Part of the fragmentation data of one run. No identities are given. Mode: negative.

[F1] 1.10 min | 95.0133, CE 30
Tall, above 50% of base peak: m/z 76.971
Short, below 15%: m/z 59.968

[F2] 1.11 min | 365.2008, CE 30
Tall, above 50% of base peak: m/z 347.260

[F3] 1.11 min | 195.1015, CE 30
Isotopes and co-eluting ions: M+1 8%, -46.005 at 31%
Tall, above 50% of base peak: m/z 121.066, 45.000, 96.958

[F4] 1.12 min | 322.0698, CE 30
Tall, above 50% of base peak: m/z 112.041
Medium, 15-50%: m/z 139.046

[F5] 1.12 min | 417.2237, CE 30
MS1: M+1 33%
Tall, above 50% of base peak: m/z 255.234, 80.915
Medium, 15-50%: m/z 184.135, 169.082, 59.014, 227.035, 191.072, 417.226, 228.122
Short, below 15%: m/z 339.195, 317.208, 177.046, 97.028, 61.991, 97.037, 155.068, 179.140

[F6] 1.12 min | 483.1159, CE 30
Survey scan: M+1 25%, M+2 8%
Tall, above 50% of base peak: m/z 255.229, 145.014, 303.230
Medium, 15-50%: m/z 451.103, 152.996, 419.076, 273.043, 245.043, 323.025, 111.013, 247.164
Short, below 15%: m/z 99.009, 359.060, 112.986, 419.052, 335.227, 61.990, 231.029

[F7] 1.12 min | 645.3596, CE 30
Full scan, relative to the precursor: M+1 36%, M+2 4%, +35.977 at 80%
Tall, above 50% of base peak: m/z 557.309

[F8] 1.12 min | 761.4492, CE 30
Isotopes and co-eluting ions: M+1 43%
Tall, above 50% of base peak: m/z 761.457
Short, below 15%: m/z 759.008, 377.228, 377.247

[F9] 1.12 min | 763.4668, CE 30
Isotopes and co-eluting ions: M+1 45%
Tall, above 50% of base peak: m/z 763.469
Short, below 15%: m/z 761.039

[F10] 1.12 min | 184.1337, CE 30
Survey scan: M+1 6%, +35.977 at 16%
Tall, above 50% of base peak: m/z 80.958

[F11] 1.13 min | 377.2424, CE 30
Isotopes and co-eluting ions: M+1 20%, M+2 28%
Tall, above 50% of base peak: m/z 377.246
Short, below 15%: m/z 78.959, 183.102, 341.217, 126.054, 261.155, 177.128, 195.106, 134.987, 113.096, 155.107, 83.051, 95.050

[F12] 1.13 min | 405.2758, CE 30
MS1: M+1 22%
Tall, above 50% of base peak: m/z 405.278
Short, below 15%: m/z 78.959

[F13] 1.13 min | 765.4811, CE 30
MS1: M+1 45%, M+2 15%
Tall, above 50% of base peak: m/z 765.483

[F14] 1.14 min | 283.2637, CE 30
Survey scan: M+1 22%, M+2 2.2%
Tall, above 50% of base peak: m/z 283.267
Short, below 15%: m/z 59.016, 61.991, 101.026, 158.086, 171.100

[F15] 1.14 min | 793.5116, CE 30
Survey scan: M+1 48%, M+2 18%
Tall, above 50% of base peak: m/z 793.515
Short, below 15%: m/z 790.976

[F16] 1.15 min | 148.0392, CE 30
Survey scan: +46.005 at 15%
Tall, above 50% of base peak: m/z 67.017

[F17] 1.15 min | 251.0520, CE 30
Tall, above 50% of base peak: m/z 61.989

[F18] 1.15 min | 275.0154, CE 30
Tall, above 50% of base peak: m/z 57.975
Short, below 15%: m/z 83.048, 59.017, 94.984

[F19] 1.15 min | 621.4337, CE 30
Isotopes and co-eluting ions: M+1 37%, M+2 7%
Tall, above 50% of base peak: m/z 577.252
Medium, 15-50%: m/z 59.015, 621.433
Short, below 15%: m/z 513.235, 471.205, 594.361, 89.027, 119.035

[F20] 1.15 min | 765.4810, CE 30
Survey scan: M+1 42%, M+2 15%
Tall, above 50% of base peak: m/z 765.484

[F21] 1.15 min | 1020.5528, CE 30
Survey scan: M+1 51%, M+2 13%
Tall, above 50% of base peak: m/z 765.477
Medium, 15-50%: m/z 1020.567
Short, below 15%: m/z 61.989

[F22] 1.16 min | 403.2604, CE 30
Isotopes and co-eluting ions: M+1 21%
Tall, above 50% of base peak: m/z 403.258
Short, below 15%: m/z 78.959, 137.060, 255.226, 216.116, 177.087, 175.110, 97.033, 61.989, 161.092, 135.079, 125.060, 121.070, 80.919

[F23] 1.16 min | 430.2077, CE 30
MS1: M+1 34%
Tall, above 50% of base peak: m/z 61.989

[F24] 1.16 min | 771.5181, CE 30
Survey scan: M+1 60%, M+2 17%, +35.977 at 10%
Tall, above 50% of base peak: m/z 771.516
Medium, 15-50%: m/z 535.298
Short, below 15%: m/z 253.215, 517.283, 307.276, 377.250

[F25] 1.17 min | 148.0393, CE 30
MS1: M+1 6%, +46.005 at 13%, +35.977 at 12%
Tall, above 50% of base peak: m/z 67.018

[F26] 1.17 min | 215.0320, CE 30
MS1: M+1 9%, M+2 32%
Tall, above 50% of base peak: m/z 59.018, 107.049
Medium, 15-50%: m/z 154.054
Short, below 15%: m/z 61.987

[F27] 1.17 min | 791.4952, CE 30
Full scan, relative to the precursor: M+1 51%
Tall, above 50% of base peak: m/z 791.502
Short, below 15%: m/z 717.524, 347.258

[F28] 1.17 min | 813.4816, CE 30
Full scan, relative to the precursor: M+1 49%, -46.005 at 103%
Tall, above 50% of base peak: m/z 813.488
Short, below 15%: m/z 791.507, 752.562, 750.556

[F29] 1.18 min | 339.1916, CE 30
Tall, above 50% of base peak: m/z 321.235
Medium, 15-50%: m/z 339.196, 233.158
Short, below 15%: m/z 191.141, 189.129, 163.145, 59.016

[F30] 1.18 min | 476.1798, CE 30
Tall, above 50% of base peak: m/z 283.263
Medium, 15-50%: m/z 61.987
Short, below 15%: m/z 419.255, 192.009, 153.004

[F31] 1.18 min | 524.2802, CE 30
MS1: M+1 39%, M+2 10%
Tall, above 50% of base peak: m/z 331.261, 335.220
Medium, 15-50%: m/z 524.273, 317.211
Short, below 15%: m/z 143.034, 179.147, 169.084, 255.210, 135.979, 115.047, 161.044

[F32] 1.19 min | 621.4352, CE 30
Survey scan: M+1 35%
Tall, above 50% of base peak: m/z 577.244, 59.014
Short, below 15%: m/z 513.254, 577.274, 89.028

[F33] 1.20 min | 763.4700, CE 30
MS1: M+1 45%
Tall, above 50% of base peak: m/z 763.470

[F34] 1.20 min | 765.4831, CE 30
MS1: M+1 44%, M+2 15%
Tall, above 50% of base peak: m/z 765.484
Short, below 15%: m/z 763.473

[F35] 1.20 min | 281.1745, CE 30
Tall, above 50% of base peak: m/z 149.011
Medium, 15-50%: m/z 121.068, 59.018, 101.026, 199.133, 61.988, 148.043, 133.017, 124.008, 93.040, 79.960, 96.963
Short, below 15%: m/z 185.164, 124.038, 122.036, 65.999

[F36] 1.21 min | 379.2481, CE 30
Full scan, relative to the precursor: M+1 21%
Tall, above 50% of base peak: m/z 183.102, 206.132
Medium, 15-50%: m/z 199.138, 223.136, 221.117, 283.270, 155.111, 195.138, 213.117, 179.148, 183.144, 177.135, 161.133, 191.142, 181.085, 137.096, 59.017, 227.137

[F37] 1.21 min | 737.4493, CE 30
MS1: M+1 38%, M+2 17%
Tall, above 50% of base peak: m/z 737.447
Short, below 15%: m/z 557.487

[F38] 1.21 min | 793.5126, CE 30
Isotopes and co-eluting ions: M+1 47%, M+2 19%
Tall, above 50% of base peak: m/z 793.514

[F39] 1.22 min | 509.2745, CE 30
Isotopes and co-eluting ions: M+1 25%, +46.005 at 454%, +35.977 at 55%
Tall, above 50% of base peak: m/z 253.089
Medium, 15-50%: m/z 273.184, 229.193, 377.245, 281.237
Short, below 15%: m/z 161.045, 255.231, 143.030, 175.150, 229.214, 101.024, 267.169, 258.234, 113.029, 89.023, 179.057

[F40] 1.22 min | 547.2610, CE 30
Tall, above 50% of base peak: m/z 503.234, 137.060, 253.095, 299.038
Medium, 15-50%: m/z 139.078, 219.103, 97.029, 155.075, 151.109, 251.195, 251.211, 474.188, 145.065, 139.068, 503.262, 261.103, 223.102, 161.098

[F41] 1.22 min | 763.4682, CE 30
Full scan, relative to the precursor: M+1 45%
Tall, above 50% of base peak: m/z 763.469

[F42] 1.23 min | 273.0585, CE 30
Tall, above 50% of base peak: m/z 125.035
Medium, 15-50%: m/z 188.004, 169.078
Short, below 15%: m/z 161.045, 98.956, 96.959, 42.004, 80.917

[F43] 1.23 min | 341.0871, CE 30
Tall, above 50% of base peak: m/z 341.085, 161.044
Medium, 15-50%: m/z 112.042
Short, below 15%: m/z 139.979, 239.017, 61.989, 139.033, 95.934

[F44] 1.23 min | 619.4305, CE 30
Tall, above 50% of base peak: m/z 59.014
Medium, 15-50%: m/z 197.068

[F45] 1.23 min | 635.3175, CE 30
Tall, above 50% of base peak: m/z 125.036
Medium, 15-50%: m/z 59.015
Short, below 15%: m/z 169.086, 635.321

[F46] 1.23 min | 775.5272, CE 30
Tall, above 50% of base peak: m/z 715.540
Medium, 15-50%: m/z 775.517, 265.148, 61.990

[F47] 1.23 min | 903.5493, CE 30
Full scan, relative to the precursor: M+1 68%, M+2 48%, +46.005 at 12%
Tall, above 50% of base peak: m/z 903.556
Short, below 15%: m/z 723.522

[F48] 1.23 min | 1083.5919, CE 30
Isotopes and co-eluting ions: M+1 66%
Tall, above 50% of base peak: m/z 957.558, 957.519, 699.355
Medium, 15-50%: m/z 397.134, 681.360, 935.566, 125.034, 379.118
Short, below 15%: m/z 681.335

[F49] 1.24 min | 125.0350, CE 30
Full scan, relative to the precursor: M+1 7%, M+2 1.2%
Tall, above 50% of base peak: m/z 42.000

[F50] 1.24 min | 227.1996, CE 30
Tall, above 50% of base peak: m/z 96.959
Short, below 15%: m/z 79.959

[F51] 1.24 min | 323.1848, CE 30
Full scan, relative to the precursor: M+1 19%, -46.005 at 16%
Tall, above 50% of base peak: m/z 161.042, 61.989, 137.091
Medium, 15-50%: m/z 67.063, 119.019, 112.042, 111.083, 98.020
Short, below 15%: m/z 83.049, 57.036

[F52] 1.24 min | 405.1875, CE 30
Tall, above 50% of base peak: m/z 78.959
Medium, 15-50%: m/z 133.064

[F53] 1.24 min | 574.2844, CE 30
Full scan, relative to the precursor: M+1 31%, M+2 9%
Tall, above 50% of base peak: m/z 61.988
Medium, 15-50%: m/z 253.094

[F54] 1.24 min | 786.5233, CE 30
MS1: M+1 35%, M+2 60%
Tall, above 50% of base peak: m/z 786.533, 750.556
Medium, 15-50%: m/z 726.555
Short, below 15%: m/z 726.511, 723.503, 570.486

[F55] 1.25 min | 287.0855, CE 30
Tall, above 50% of base peak: m/z 125.036
Short, below 15%: m/z 54.037, 41.999, 83.012, 71.018, 85.030

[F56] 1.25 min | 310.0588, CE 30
Tall, above 50% of base peak: m/z 280.016, 96.963, 278.042
Medium, 15-50%: m/z 79.020, 61.987
Short, below 15%: m/z 79.959, 134.063

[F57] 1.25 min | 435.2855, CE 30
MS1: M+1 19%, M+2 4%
Tall, above 50% of base peak: m/z 435.289
Medium, 15-50%: m/z 167.013, 255.231, 267.267
Short, below 15%: m/z 347.261, 110.983, 78.957, 110.987, 403.250, 61.989, 161.044, 83.048

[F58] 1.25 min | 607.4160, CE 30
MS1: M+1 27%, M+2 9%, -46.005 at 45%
Tall, above 50% of base peak: m/z 531.162, 59.014
Medium, 15-50%: m/z 531.174, 531.183

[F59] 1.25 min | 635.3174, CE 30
Tall, above 50% of base peak: m/z 125.037
Medium, 15-50%: m/z 59.014

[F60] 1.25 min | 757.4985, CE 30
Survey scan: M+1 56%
Tall, above 50% of base peak: m/z 757.501
Medium, 15-50%: m/z 521.286
Short, below 15%: m/z 429.246, 253.224

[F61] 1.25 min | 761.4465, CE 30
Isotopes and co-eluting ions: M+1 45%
Tall, above 50% of base peak: m/z 761.451
Short, below 15%: m/z 757.485, 225.002

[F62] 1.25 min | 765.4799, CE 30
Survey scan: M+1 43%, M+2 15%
Tall, above 50% of base peak: m/z 765.482

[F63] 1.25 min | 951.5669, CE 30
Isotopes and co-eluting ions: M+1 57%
Tall, above 50% of base peak: m/z 951.572
Medium, 15-50%: m/z 765.482
Short, below 15%: m/z 919.551, 863.488, 763.047, 919.600, 863.461, 765.541

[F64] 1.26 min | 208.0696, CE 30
Tall, above 50% of base peak: m/z 45.993, 79.960, 108.026, 90.014, 126.036, 66.002, 121.981
Medium, 15-50%: m/z 45.001, 42.003, 164.987, 139.057, 59.014
Short, below 15%: m/z 61.989, 57.978

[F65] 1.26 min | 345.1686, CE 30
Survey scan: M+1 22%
Tall, above 50% of base peak: m/z 227.210, 183.108, 147.078
Medium, 15-50%: m/z 61.989, 175.081, 145.065, 135.087

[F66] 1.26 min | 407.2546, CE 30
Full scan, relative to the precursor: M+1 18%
Tall, above 50% of base peak: m/z 407.257
Medium, 15-50%: m/z 167.009, 239.232
Short, below 15%: m/z 78.959, 110.983, 227.204, 375.225, 147.044, 83.050, 133.062

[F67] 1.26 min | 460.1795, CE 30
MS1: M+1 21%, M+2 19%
Tall, above 50% of base peak: m/z 61.989, 403.261

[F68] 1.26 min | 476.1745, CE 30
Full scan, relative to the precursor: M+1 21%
Tall, above 50% of base peak: m/z 61.989, 283.261
Short, below 15%: m/z 192.001

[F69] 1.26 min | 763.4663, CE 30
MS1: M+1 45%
Tall, above 50% of base peak: m/z 763.469

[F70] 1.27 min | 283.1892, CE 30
Tall, above 50% of base peak: m/z 239.168, 59.015, 211.138
Medium, 15-50%: m/z 201.109, 125.038, 171.100, 96.044, 169.118, 73.031, 75.007, 165.133, 71.010, 44.998, 101.030

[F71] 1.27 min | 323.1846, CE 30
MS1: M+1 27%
Tall, above 50% of base peak: m/z 143.070, 323.187, 143.106, 59.016, 111.085
Medium, 15-50%: m/z 83.052, 44.999, 161.045, 61.989

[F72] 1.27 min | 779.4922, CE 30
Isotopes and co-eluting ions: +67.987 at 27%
Tall, above 50% of base peak: m/z 779.496
Short, below 15%: m/z 125.039, 61.991

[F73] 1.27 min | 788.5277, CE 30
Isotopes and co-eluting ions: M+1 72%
Tall, above 50% of base peak: m/z 788.530
Medium, 15-50%: m/z 750.537
Short, below 15%: m/z 752.555, 750.565, 738.493, 752.590, 779.600, 756.494, 756.535, 738.529

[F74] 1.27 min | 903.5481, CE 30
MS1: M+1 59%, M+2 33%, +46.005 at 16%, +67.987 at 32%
Tall, above 50% of base peak: m/z 903.553
Short, below 15%: m/z 788.518, 722.508, 275.207, 788.556, 145.048

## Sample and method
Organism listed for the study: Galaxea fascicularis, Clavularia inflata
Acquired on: ABI Sciex 6600 TripleTOF
Sample: time: 72 h; treatment: control (27 °C); material: whole coral holobiont; method: HILIC, negative mode; chromatography: HILIC; ACQUITY UPLC BEH Amide (100 x 2.1mm,1.7um)
Title: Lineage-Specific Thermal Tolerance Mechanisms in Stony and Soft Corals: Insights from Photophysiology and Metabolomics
